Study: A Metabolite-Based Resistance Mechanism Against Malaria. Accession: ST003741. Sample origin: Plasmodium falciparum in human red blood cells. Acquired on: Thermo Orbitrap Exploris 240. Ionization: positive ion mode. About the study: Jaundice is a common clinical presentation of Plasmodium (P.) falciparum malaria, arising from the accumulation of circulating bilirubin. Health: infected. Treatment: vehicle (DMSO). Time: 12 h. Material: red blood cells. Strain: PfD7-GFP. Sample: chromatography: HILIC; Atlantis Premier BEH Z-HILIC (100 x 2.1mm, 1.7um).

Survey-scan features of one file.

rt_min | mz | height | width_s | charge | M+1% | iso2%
1.84 | 496.420 | 8.2e4 | 22 | - | - | -
1.84 | 483.342 | 6.0e4 | 9 | - | - | -
1.85 | 293.149 | 1.3e5 | 7 | - | - | -
1.85 | 247.173 | 1.1e5 | 9 | - | - | -
1.85 | 184.096 | 7.8e4 | 9 | - | - | -
1.85 | 118.122 | 7.5e4 | 6 | - | - | -
1.87 | 259.123 | 5.7e4 | 15 | - | - | -
1.88 | 194.117 | 1.7e5 | 31 | - | - | -
1.88 | 617.221 | 1.2e5 | 34 | - | - | -
1.88 | 526.431 | 1.1e5 | 201 | 1 | 43 | -
1.88 | 168.069 | 1.0e5 | 4 | - | - | -
1.88 | 360.362 | 7.2e4 | 11 | - | - | -
1.88 | 146.980 | 6.0e4 | 56 | - | - | -
1.90 | 76.039 | 3.5e5 | 19 | - | - | -
1.90 | 74.060 | 7.7e4 | 120 | - | - | -
1.90 | 80.049 | 7.1e4 | 38 | - | - | -
1.90 | 616.096 | 6.6e4 | 10 | - | - | -
1.90 | 188.164 | 6.6e4 | 6 | - | - | -
1.91 | 101.071 | 5.6e4 | 6 | - | - | -
1.93 | 159.047 | 1.6e5 | 9 | - | - | -
1.93 | 617.136 | 9.0e4 | 24 | - | - | -
1.94 | 795.249 | 1.9e5 | 9 | 1 | 38 | -
1.94 | 251.185 | 1.1e5 | 64 | - | - | -
1.94 | 540.447 | 5.7e4 | 25 | - | - | -
1.96 | 791.242 | 3.7e5 | 9 | 1 | 55 | 14
1.96 | 172.133 | 2.5e5 | 64 | - | - | -
1.96 | 617.152 | 2.2e5 | 17 | - | - | -
1.96 | 68.687 | 2.0e5 | 6 | - | - | -
1.96 | 68.464 | 1.0e5 | 6 | - | - | -
1.97 | 162.057 | 7.1e4 | 10 | - | - | -
1.99 | 696.196 | 1.5e5 | 12 | - | - | -
1.99 | 266.138 | 1.2e5 | 10 | - | - | -
2.00 | 258.170 | 5.2e5 | 8 | 1 | 19 | -
2.00 | 80.024 | 3.5e5 | 10 | - | - | -
2.00 | 251.077 | 1.3e5 | 7 | - | - | -
2.02 | 83.060 | 3.0e5 | 56 | - | - | -
2.02 | 707.221 | 1.5e5 | 61 | - | - | -
2.02 | 314.181 | 1.2e5 | 15 | - | - | -
2.02 | 160.108 | 1.1e5 | 8 | - | - | -
2.05 | 267.145 | 6.8e4 | 11 | - | - | -
2.05 | 756.184 | 6.6e4 | 10 | - | - | -
2.07 | 171.149 | 2.9e5 | 61 | - | - | -
2.07 | 61.048 | 1.8e5 | 44 | - | - | -
2.07 | 682.168 | 1.2e5 | 60 | - | - | -
2.07 | 375.321 | 5.8e4 | 35 | - | - | -
2.08 | 170.081 | 2.7e5 | 4 | - | - | -
2.08 | 353.047 | 1.5e5 | 8 | - | - | -
2.08 | 186.981 | 1.1e5 | 128 | - | - | -
2.08 | 244.154 | 1.1e5 | 14 | 1 | 17 | -
2.10 | 97.076 | 1.4e5 | 18 | - | - | -
2.10 | 85.076 | 7.0e4 | 6 | - | - | -
2.13 | 83.060 | 2.7e5 | 6 | 1 | 8 | -
2.13 | 226.180 | 6.0e4 | 62 | - | - | -
2.13 | 246.206 | 5.8e4 | 13 | - | - | -
2.14 | 130.086 | 1.8e5 | 11 | - | - | -
2.14 | 194.117 | 1.7e5 | 11 | - | - | -
2.14 | 651.144 | 1.5e5 | 32 | 1 | 45 | -
2.16 | 195.122 | 4.0e5 | 13 | - | - | -
2.16 | 706.219 | 3.4e5 | 58 | - | - | -
2.16 | 660.212 | 1.9e5 | 63 | - | - | -
2.16 | 68.687 | 1.6e5 | 15 | - | - | -
2.18 | 122.096 | 1.0e5 | 39 | - | - | -
2.22 | 785.250 | 1.1e5 | 15 | - | - | -
2.22 | 251.102 | 7.7e4 | 13 | - | - | -
2.22 | 616.246 | 6.6e4 | 17 | - | - | -
2.25 | 100.112 | 1.3e5 | 36 | - | - | -
2.25 | 270.154 | 7.0e4 | 12 | - | - | -
2.25 | 653.140 | 5.9e4 | 32 | - | - | -
2.27 | 136.062 | 5.4e5 | 5 | 1 | 7 | -
2.27 | 83.060 | 2.7e5 | 5 | - | - | -
2.27 | 347.123 | 1.7e5 | 14 | 1 | 21 | -
2.27 | 786.252 | 5.8e4 | 13 | - | - | -
2.28 | 171.149 | 2.8e5 | 9 | - | - | -
2.28 | 152.070 | 1.8e5 | 15 | - | - | -
2.28 | 617.152 | 1.4e5 | 14 | - | - | -
2.28 | 331.161 | 6.2e4 | 12 | - | - | -
2.30 | 195.122 | 4.2e5 | 20 | - | - | -
2.30 | 76.039 | 3.4e5 | 13 | - | - | -
2.32 | 751.230 | 1.5e5 | 11 | 1 | 48 | -
2.32 | 122.096 | 1.0e5 | 190 | - | - | -
2.33 | 118.086 | 2.1e5 | 52 | - | - | -
2.33 | 194.117 | 1.4e5 | 10 | - | - | -
2.33 | 90.091 | 7.8e4 | 30 | - | - | -
2.33 | 670.184 | 6.3e4 | 47 | - | - | -
2.33 | 348.107 | 5.6e4 | 15 | - | - | -
2.36 | 377.145 | 2.2e5 | 11 | 1 | 21 | -
2.38 | 79.022 | 6.4e4 | 6 | - | - | -
2.38 | 374.301 | 5.7e4 | 32 | - | - | -
2.39 | 123.055 | 2.4e5 | 29 | - | - | -
2.41 | 722.118 | 6.0e4 | 42 | - | - | -
2.42 | 674.135 | 8.3e4 | 33 | - | - | -
2.44 | 190.089 | 1.5e5 | 18 | - | - | -
2.44 | 690.109 | 8.2e4 | 33 | - | - | -
2.47 | 84.081 | 2.1e5 | 68 | - | - | -
2.48 | 200.085 | 1.5e5 | 9 | - | - | -
2.48 | 70.065 | 6.9e4 | 42 | - | - | -
2.50 | 654.131 | 6.3e4 | 17 | - | - | -
2.52 | 246.206 | 8.7e4 | 15 | - | - | -
2.53 | 181.083 | 5.4e5 | 5 | 1 | 9 | -
2.53 | 268.104 | 1.0e5 | 16 | - | - | -
2.53 | 512.415 | 8.3e4 | 193 | - | - | -
2.55 | 90.055 | 2.0e5 | 19 | - | - | -
2.55 | 253.264 | 8.3e4 | 185 | - | - | -
2.56 | 616.219 | 1.6e5 | 23 | - | - | -
2.56 | 617.205 | 1.1e5 | 30 | - | - | -
2.58 | 195.099 | 1.7e5 | 15 | - | - | -
2.58 | 274.081 | 9.2e4 | 12 | - | - | -
2.58 | 277.104 | 5.7e4 | 12 | - | - | -
2.59 | 182.103 | 3.5e5 | 19 | - | - | -
2.59 | 83.580 | 1.4e5 | 17 | - | - | -
2.59 | 296.069 | 8.7e4 | 14 | - | - | -
2.59 | 663.452 | 6.7e4 | 45 | - | - | -
2.59 | 138.052 | 6.3e4 | 8 | - | - | -
2.59 | 375.009 | 5.9e4 | 15 | - | - | -
2.61 | 680.478 | 1.2e5 | 42 | - | - | -
2.61 | 137.039 | 9.4e4 | 7 | - | - | -
2.61 | 137.056 | 6.9e4 | 5 | - | - | -
2.61 | 137.067 | 6.2e4 | 8 | - | - | -
2.61 | 174.149 | 6.0e4 | 11 | - | - | -
2.62 | 750.219 | 2.7e5 | 18 | 1 | 45 | -
2.62 | 194.117 | 1.1e5 | 12 | - | - | -
2.62 | 311.040 | 5.7e4 | 14 | - | - | -
2.64 | 355.063 | 5.5e5 | 13 | 1 | 25 | 6
2.64 | 202.180 | 2.8e5 | 12 | - | - | -
2.65 | 83.060 | 3.2e5 | 18 | 1 | 7 | -
2.65 | 307.122 | 2.5e5 | 16 | 1 | 14 | -
2.65 | 251.139 | 9.3e4 | 15 | - | - | -
2.67 | 616.208 | 2.6e5 | 16 | - | - | -
2.67 | 302.196 | 6.5e4 | 15 | - | - | -
2.67 | 681.482 | 5.7e4 | 26 | - | - | -
2.69 | 168.065 | 4.6e5 | 4 | - | - | -
2.69 | 195.122 | 3.4e5 | 7 | - | - | -
2.69 | 209.102 | 7.9e4 | 22 | - | - | -
2.70 | 337.133 | 1.4e5 | 15 | 1 | 20 | -
2.70 | 334.337 | 9.6e4 | 207 | - | - | -
2.72 | 118.061 | 7.9e4 | 12 | - | - | -
2.73 | 158.154 | 1.3e5 | 17 | - | - | -
2.75 | 118.086 | 2.0e5 | 16 | - | - | -
2.76 | 276.101 | 1.2e5 | 16 | - | - | -
2.76 | 234.151 | 6.3e4 | 13 | - | - | -
2.78 | 168.065 | 5.0e5 | 5 | - | - | -
2.78 | 114.066 | 1.9e5 | 21 | - | - | -
2.79 | 76.039 | 3.9e5 | 31 | - | - | -
2.79 | 123.055 | 2.1e5 | 6 | - | - | -
2.79 | 744.164 | 1.6e5 | 14 | 1 | 51 | -
2.79 | 232.135 | 7.1e4 | 9 | - | - | -
2.81 | 728.189 | 4.5e5 | 30 | 1 | 43 | -
2.81 | 94.065 | 1.2e5 | 14 | - | - | -
2.81 | 226.101 | 9.5e4 | 17 | - | - | -
2.82 | 111.092 | 2.5e5 | 23 | - | - | -
2.82 | 654.131 | 1.1e5 | 16 | 1 | 38 | -
2.84 | 90.055 | 1.8e5 | 10 | - | - | -
2.84 | 652.148 | 1.5e5 | 38 | - | - | -
2.84 | 166.072 | 1.1e5 | 15 | - | - | -
2.84 | 435.175 | 7.5e4 | 8 | - | - | -
2.85 | 336.163 | 5.2e5 | 7 | 1 | 11 | -
2.85 | 308.132 | 3.6e5 | 6 | - | - | -
2.85 | 335.166 | 2.1e5 | 7 | 1 | 16 | 28
2.85 | 307.135 | 1.8e5 | 6 | - | - | -
2.85 | 335.142 | 1.7e5 | 7 | 1 | 10 | -
2.85 | 436.196 | 1.2e5 | 6 | - | - | -
2.85 | 653.140 | 1.2e5 | 35 | - | - | -
2.85 | 334.146 | 9.2e4 | 6 | - | - | -
2.85 | 338.178 | 8.9e4 | 6 | - | - | -
2.85 | 329.061 | 7.9e4 | 7 | - | - | -
2.85 | 408.165 | 7.9e4 | 6 | - | - | -
2.85 | 407.168 | 7.8e4 | 5 | - | - | -
2.85 | 349.158 | 7.3e4 | 7 | - | - | -
2.85 | 434.179 | 7.2e4 | 7 | - | - | -
2.85 | 310.147 | 6.3e4 | 6 | - | - | -
2.87 | 111.091 | 2.2e5 | 6 | - | - | -
2.87 | 676.208 | 2.1e5 | 10 | 1 | 39 | -
2.87 | 124.039 | 1.7e5 | 19 | - | - | -
2.87 | 690.109 | 1.3e5 | 59 | 1 | 40 | 38
2.87 | 435.199 | 8.0e4 | 7 | - | - | -
2.87 | 826.207 | 5.9e4 | 16 | - | - | -
2.89 | 123.055 | 2.2e5 | 89 | 1 | 8 | -
2.89 | 61.048 | 2.0e5 | 74 | - | - | -
2.89 | 396.224 | 6.2e4 | 17 | - | - | -
2.90 | 132.102 | 2.4e5 | 5 | - | - | -
2.90 | 170.117 | 1.4e5 | 31 | - | - | -
2.90 | 292.132 | 6.3e4 | 17 | - | - | -
2.92 | 168.065 | 5.5e5 | 12 | - | - | -
2.92 | 674.135 | 1.1e5 | 35 | 1 | 46 | -
2.92 | 617.152 | 8.2e4 | 35 | 1 | 54 | -
2.93 | 651.145 | 4.0e5 | 31 | - | - | -
2.93 | 195.122 | 3.7e5 | 45 | - | - | -
2.93 | 669.179 | 2.2e5 | 26 | 1 | 45 | 30
2.93 | 163.123 | 1.5e5 | 16 | - | - | -
2.95 | 167.093 | 1.4e5 | 21 | - | - | -
2.96 | 90.055 | 1.9e5 | 17 | - | - | -
2.96 | 260.106 | 5.6e4 | 8 | - | - | -
2.98 | 200.085 | 1.7e5 | 11 | - | - | -
2.98 | 170.117 | 1.3e5 | 10 | 1 | 13 | -
2.99 | 172.133 | 2.3e5 | 40 | - | - | -
2.99 | 132.102 | 2.2e5 | 9 | - | - | -
2.99 | 111.091 | 1.9e5 | 6 | - | - | -
3.04 | 118.086 | 2.1e5 | 39 | - | - | -
3.04 | 189.074 | 8.8e4 | 17 | - | - | -
3.04 | 104.070 | 6.8e4 | 27 | - | - | -
3.05 | 862.312 | 1.2e5 | 17 | 1 | 57 | -
3.05 | 246.187 | 7.8e4 | 12 | - | - | -
3.07 | 168.065 | 5.0e5 | 31 | - | - | -
3.07 | 706.219 | 2.1e5 | 35 | - | - | -
3.08 | 700.137 | 3.0e5 | 50 | 1 | 41 | -
3.08 | 878.307 | 5.7e4 | 27 | 1 | 59 | -
3.10 | 85.076 | 8.5e4 | 25 | - | - | -
3.12 | 276.180 | 9.3e4 | 22 | - | - | -
3.15 | 132.102 | 2.1e5 | 29 | - | - | -
3.16 | 83.060 | 2.7e5 | 40 | - | - | -
3.16 | 707.239 | 1.6e5 | 36 | - | - | -
3.16 | 707.221 | 8.4e4 | 37 | - | - | -
3.18 | 114.066 | 4.0e5 | 7 | - | - | -
3.18 | 228.268 | 6.5e4 | 142 | - | - | -
3.22 | 616.164 | 4.3e5 | 14 | - | - | -
3.28 | 708.242 | 7.1e4 | 37 | - | - | -
3.31 | 194.117 | 1.3e5 | 28 | - | - | -
3.33 | 60.081 | 1.8e5 | 16 | - | - | -
3.39 | 194.117 | 1.3e5 | 7 | - | - | -
3.42 | 375.321 | 6.5e4 | 30 | - | - | -
3.45 | 171.149 | 2.6e5 | 6 | - | - | -
3.45 | 184.985 | 2.2e5 | 127 | - | - | -
3.47 | 190.107 | 3.2e5 | 21 | - | - | -
3.47 | 90.055 | 1.6e5 | 24 | - | - | -
3.47 | 194.117 | 1.2e5 | 4 | - | - | -
3.49 | 84.081 | 1.7e5 | 4 | - | - | -
3.53 | 168.065 | 3.5e5 | 14 | - | - | -
3.53 | 83.060 | 2.6e5 | 14 | - | - | -
3.56 | 148.114 | 5.5e5 | 8 | - | - | -
3.56 | 61.048 | 1.5e5 | 6 | - | - | -
3.58 | 105.109 | 7.5e4 | 4 | - | - | -
3.59 | 231.170 | 2.1e5 | 24 | 1 | 14 | -
3.59 | 104.100 | 1.1e5 | 6 | - | - | -
3.67 | 61.040 | 1.4e5 | 19 | - | - | -
3.67 | 105.108 | 6.1e4 | 5 | - | - | -
3.70 | 105.104 | 3.3e5 | 20 | - | - | -
3.72 | 61.048 | 1.6e5 | 11 | - | - | -
3.72 | 147.117 | 1.4e5 | 24 | - | - | -
3.73 | 207.206 | 6.3e4 | 13 | - | - | -
3.76 | 104.110 | 2.8e5 | 4 | - | - | -
3.76 | 195.122 | 2.5e5 | 7 | - | - | -
3.76 | 84.081 | 1.7e5 | 16 | - | - | -
3.76 | 243.183 | 6.6e4 | 8 | - | - | -
3.78 | 146.117 | 5.7e4 | 25 | - | - | -
3.79 | 104.093 | 1.0e5 | 4 | - | - | -
3.79 | 85.076 | 7.5e4 | 8 | - | - | -
3.79 | 130.097 | 6.3e4 | 23 | - | - | -
3.81 | 104.122 | 9.6e4 | 13 | - | - | -
3.84 | 68.464 | 3.9e5 | 5 | - | - | -
3.90 | 214.144 | 7.5e4 | 18 | - | - | -
3.93 | 616.150 | 1.0e5 | 69 | 1 | 18 | -
3.98 | 68.576 | 1.6e5 | 65 | - | - | -
4.00 | 83.060 | 2.7e5 | 20 | - | - | -
4.00 | 171.149 | 2.5e5 | 17 | - | - | -
4.03 | 194.117 | 1.4e5 | 18 | - | - | -
4.03 | 160.128 | 6.2e4 | 12 | - | - | -
4.04 | 76.039 | 3.2e5 | 42 | - | - | -
4.04 | 118.086 | 2.0e5 | 39 | 1 | 8 | -
4.04 | 90.055 | 1.8e5 | 48 | - | - | -
4.09 | 101.060 | 1.9e5 | 8 | - | - | -
4.09 | 194.117 | 1.4e5 | 6 | - | - | -
4.15 | 61.040 | 1.3e5 | 107 | - | - | -
4.17 | 88.076 | 1.5e5 | 129 | - | - | -
4.18 | 150.055 | 1.3e5 | 49 | 1 | 12 | -
4.18 | 206.121 | 6.0e4 | 23 | - | - | -
4.18 | 259.123 | 5.8e4 | 39 | - | - | -
4.20 | 168.065 | 5.4e5 | 50 | - | - | -
4.20 | 269.088 | 3.0e5 | 20 | 1 | 12 | -
4.20 | 118.086 | 2.7e5 | 13 | - | - | -
4.20 | 186.149 | 2.2e5 | 39 | - | - | -
4.20 | 375.321 | 2.1e5 | 11 | 1 | 23 | -
4.20 | 374.301 | 2.1e5 | 14 | 1 | 25 | -
4.20 | 112.050 | 1.7e5 | 22 | - | - | -
4.20 | 307.044 | 1.3e5 | 17 | - | - | -
4.20 | 654.131 | 1.3e5 | 13 | 1 | 42 | 35
4.20 | 161.130 | 7.4e4 | 21 | - | - | -
4.21 | 651.145 | 4.0e5 | 13 | 1 | 37 | 30
4.21 | 170.117 | 1.5e5 | 76 | 1 | 11 | -
4.21 | 697.210 | 1.1e5 | 14 | 1 | 44 | -
4.21 | 228.098 | 8.2e4 | 21 | - | - | -
4.21 | 313.125 | 5.8e4 | 8 | - | - | -
4.23 | 137.046 | 4.4e5 | 22 | 1 | 5 | -
4.23 | 195.122 | 3.8e5 | 58 | - | - | -
4.23 | 101.059 | 2.5e5 | 18 | 1 | 8 | -
4.23 | 144.982 | 1.3e5 | 137 | - | - | -
4.23 | 273.138 | 1.3e5 | 46 | 1 | 22 | -
4.23 | 201.975 | 1.3e5 | 13 | - | - | -
4.23 | 291.070 | 1.2e5 | 21 | 1 | 14 | -
4.23 | 393.339 | 1.1e5 | 16 | 1 | 13 | -
4.23 | 203.971 | 5.7e4 | 12 | - | - | -
4.24 | 76.076 | 3.9e5 | 17 | - | - | -
4.24 | 162.137 | 8.3e4 | 23 | - | - | -
4.26 | 287.154 | 7.1e4 | 40 | - | - | -
4.27 | 111.055 | 6.1e4 | 65 | - | - | -
4.29 | 90.091 | 2.4e5 | 5 | - | - | -
4.30 | 194.117 | 1.8e5 | 19 | - | - | -
4.40 | 160.137 | 6.9e4 | 9 | - | - | -
4.41 | 442.265 | 6.5e4 | 24 | - | - | -
4.41 | 134.081 | 6.3e4 | 23 | - | - | -
4.43 | 102.128 | 1.4e5 | 122 | - | - | -
4.44 | 111.091 | 2.2e5 | 120 | - | - | -
4.48 | 239.149 | 4.2e5 | 44 | - | - | -
4.52 | 194.117 | 1.4e5 | 7 | - | - | -
4.55 | 171.149 | 2.6e5 | 23 | - | - | -
4.57 | 365.127 | 8.0e4 | 28 | 1 | 17 | -
4.58 | 684.163 | 1.9e5 | 31 | 1 | 44 | 12
4.58 | 456.245 | 7.4e4 | 20 | - | - | -
4.60 | 260.124 | 6.1e4 | 17 | - | - | -
4.61 | 194.117 | 1.3e5 | 15 | - | - | -
4.63 | 706.219 | 2.4e5 | 59 | 1 | 42 | 10
4.65 | 707.239 | 7.8e4 | 22 | 1 | 40 | -
4.66 | 171.149 | 2.5e5 | 7 | - | - | -
4.66 | 660.213 | 1.8e5 | 20 | 1 | 36 | 10
4.71 | 166.082 | 1.3e5 | 5 | - | - | -
4.71 | 382.179 | 8.8e4 | 17 | - | - | -
4.72 | 190.012 | 5.3e5 | 3 | - | - | -
4.72 | 246.090 | 4.0e5 | 20 | 1 | 13 | 6
4.72 | 726.174 | 9.0e4 | 16 | 1 | 45 | -
4.72 | 284.046 | 6.1e4 | 12 | - | - | -
4.75 | 68.464 | 4.5e5 | 88 | - | - | -
4.75 | 76.039 | 3.1e5 | 7 | - | - | -
4.77 | 139.119 | 4.5e5 | 6 | - | - | -
4.77 | 742.148 | 6.5e4 | 14 | 1 | 38 | -
4.80 | 783.261 | 3.5e5 | 23 | - | - | -
4.80 | 195.122 | 3.0e5 | 10 | - | - | -
4.80 | 495.342 | 1.1e5 | 23 | - | - | -
4.80 | 68.464 | 6.5e4 | 46 | - | - | -
4.81 | 74.096 | 4.8e5 | 7 | - | - | -
4.83 | 387.084 | 9.8e4 | 18 | - | - | -
4.85 | 166.078 | 7.6e4 | 12 | - | - | -
4.85 | 86.807 | 5.8e4 | 20 | - | - | -
4.86 | 166.082 | 3.0e5 | 11 | - | - | -
4.86 | 166.081 | 2.7e5 | 16 | - | - | -
4.86 | 779.259 | 1.9e5 | 20 | - | - | -
4.86 | 803.236 | 1.6e5 | 20 | 1 | 50 | -
4.86 | 784.264 | 8.1e4 | 20 | - | - | -
4.86 | 388.082 | 6.7e4 | 10 | - | - | -
4.86 | 552.163 | 5.6e4 | 18 | - | - | -
4.88 | 166.092 | 1.4e5 | 18 | - | - | -
4.88 | 302.117 | 1.3e5 | 17 | 1 | 20 | -
4.88 | 166.077 | 8.7e4 | 17 | - | - | -
4.88 | 268.011 | 6.8e4 | 19 | - | - | -
4.88 | 767.225 | 6.1e4 | 13 | 1 | 55 | -
4.88 | 409.066 | 5.9e4 | 19 | - | - | -
4.89 | 60.044 | 5.3e5 | 6 | - | - | -
4.89 | 787.275 | 3.7e5 | 22 | 1 | 42 | -
4.89 | 196.094 | 2.3e5 | 15 | - | - | -
4.89 | 131.049 | 1.8e5 | 19 | - | - | -
4.89 | 325.088 | 1.0e5 | 11 | - | - | -
4.91 | 166.081 | 3.5e5 | 8 | - | - | -
4.91 | 118.086 | 2.7e5 | 55 | - | - | -
4.91 | 133.099 | 1.4e5 | 6 | - | - | -
4.91 | 780.262 | 9.4e4 | 20 | - | - | -
4.92 | 171.103 | 3.0e5 | 18 | - | - | -
4.92 | 190.086 | 1.4e5 | 19 | - | - | -
4.92 | 103.054 | 1.1e5 | 18 | - | - | -
4.92 | 210.050 | 1.0e5 | 15 | - | - | -
4.94 | 149.059 | 3.8e5 | 19 | 1 | 9 | -
4.94 | 192.123 | 2.3e5 | 81 | - | - | -
4.94 | 167.083 | 2.1e5 | 18 | - | - | -
4.94 | 137.071 | 9.1e4 | 10 | - | - | -
4.94 | 207.113 | 6.3e4 | 18 | - | - | -
4.95 | 76.039 | 3.4e5 | 12 | - | - | -
4.95 | 225.131 | 3.3e5 | 19 | 1 | 8 | -
4.95 | 172.111 | 6.3e4 | 18 | - | - | -
4.97 | 106.086 | 1.2e5 | 14 | - | - | -
4.97 | 226.024 | 6.1e4 | 13 | - | - | -
4.97 | 204.112 | 5.8e4 | 17 | - | - | -
4.98 | 315.075 | 9.6e4 | 21 | - | - | -
4.98 | 282.181 | 7.7e4 | 16 | - | - | -
4.98 | 132.122 | 5.6e4 | 8 | - | - | -
5.00 | 132.098 | 3.3e5 | 15 | - | - | -
5.01 | 241.126 | 7.4e4 | 17 | - | - | -
5.01 | 353.100 | 7.3e4 | 15 | - | - | -
5.03 | 204.129 | 2.8e5 | 12 | - | - | -
5.05 | 76.039 | 3.1e5 | 6 | - | - | -
5.05 | 309.138 | 8.5e4 | 11 | - | - | -
5.06 | 240.123 | 4.3e5 | 19 | - | - | -
5.06 | 195.122 | 2.7e5 | 18 | - | - | -
5.06 | 205.120 | 1.5e5 | 26 | - | - | -
5.06 | 243.170 | 6.8e4 | 29 | - | - | -
5.08 | 90.055 | 2.0e5 | 67 | - | - | -
5.08 | 461.358 | 1.9e5 | 19 | - | - | -
5.08 | 70.065 | 5.6e4 | 15 | - | - | -
5.09 | 92.110 | 3.7e5 | 9 | - | - | -
5.09 | 619.163 | 2.6e5 | 43 | - | - | -
5.09 | 158.117 | 2.2e5 | 22 | - | - | -
5.09 | 212.106 | 7.1e4 | 38 | - | - | -
5.11 | 204.129 | 3.0e5 | 17 | - | - | -
5.11 | 185.983 | 2.9e5 | 60 | - | - | -
5.11 | 64.016 | 1.2e5 | 51 | - | - | -
5.11 | 84.081 | 9.7e4 | 29 | - | - | -
5.11 | 139.122 | 6.2e4 | 26 | - | - | -
5.12 | 60.044 | 4.7e5 | 8 | - | - | -
5.12 | 68.576 | 9.5e4 | 29 | - | - | -
5.12 | 755.290 | 8.4e4 | 17 | - | - | -
5.12 | 319.222 | 6.0e4 | 20 | - | - | -
5.12 | 89.071 | 6.0e4 | 15 | - | - | -
5.14 | 206.127 | 2.8e5 | 27 | - | - | -
5.14 | 234.027 | 1.2e5 | 14 | - | - | -
